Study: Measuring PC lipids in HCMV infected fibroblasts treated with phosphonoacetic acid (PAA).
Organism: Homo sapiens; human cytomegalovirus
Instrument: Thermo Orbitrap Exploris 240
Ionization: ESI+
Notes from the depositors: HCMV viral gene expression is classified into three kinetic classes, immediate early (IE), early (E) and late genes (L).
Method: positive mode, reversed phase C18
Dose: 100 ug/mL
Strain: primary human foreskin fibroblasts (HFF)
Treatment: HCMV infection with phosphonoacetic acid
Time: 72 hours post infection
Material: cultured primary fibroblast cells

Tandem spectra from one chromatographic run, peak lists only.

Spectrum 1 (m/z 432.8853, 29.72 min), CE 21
LARGE (over 20%) at m/z 56.924, 87.025, 90.997, 92.863, 115.045, 117.867, 177.903, 203.164, 432.885.

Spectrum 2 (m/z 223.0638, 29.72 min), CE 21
LARGE (over 20%) at m/z 64.968, 149.023, 223.064.
MEDIUM (5 to 20%) at m/z 66.019, 153.150, 183.944, 207.033.

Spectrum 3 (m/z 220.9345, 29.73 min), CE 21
LARGE (over 20%) at m/z 90.977, 203.086.
MEDIUM (5 to 20%) at m/z 99.077, 152.099.

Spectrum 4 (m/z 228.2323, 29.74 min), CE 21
LARGE (over 20%) at m/z 228.232.
MEDIUM (5 to 20%) at m/z 74.967, 134.150, 141.179.

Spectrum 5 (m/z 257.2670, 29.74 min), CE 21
LARGE (over 20%) at m/z 257.267.
MEDIUM (5 to 20%) at m/z 96.093, 196.005.

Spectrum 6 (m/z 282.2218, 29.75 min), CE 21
LARGE (over 20%) at m/z 90.976, 92.968, 97.962, 167.060, 282.222.

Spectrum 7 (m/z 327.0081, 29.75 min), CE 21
LARGE (over 20%) at m/z 58.787, 236.731, 260.486, 260.951.

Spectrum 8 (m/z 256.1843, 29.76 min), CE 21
LARGE (over 20%) at m/z 256.184.
MEDIUM (5 to 20%) at m/z 194.009.
SMALL (up to 5%) at m/z 56.976, 92.937, 124.869, 217.118, 227.761.

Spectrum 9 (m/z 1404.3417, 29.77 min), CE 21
LARGE (over 20%) at m/z 203.085.
MEDIUM (5 to 20%) at m/z 453.538, 548.479, 653.663, 670.349, 1188.798.

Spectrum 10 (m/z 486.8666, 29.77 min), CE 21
LARGE (over 20%) at m/z 53.010, 57.930, 57.975, 126.028, 264.083, 272.115, 347.130, 390.221.

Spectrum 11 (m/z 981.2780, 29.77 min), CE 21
LARGE (over 20%) at m/z 109.921, 222.231, 285.904, 320.359, 348.255, 368.673, 405.094, 516.941, 570.801, 629.891, 818.354, 969.893, 981.278.

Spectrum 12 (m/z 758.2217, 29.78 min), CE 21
LARGE (over 20%) at m/z 299.061, 359.028, 758.221.
MEDIUM (5 to 20%) at m/z 149.045, 167.055, 221.084, 239.095, 281.051, 355.070, 415.037, 429.089, 503.107.
SMALL (up to 5%) at m/z 96.135, 341.017, 430.018.
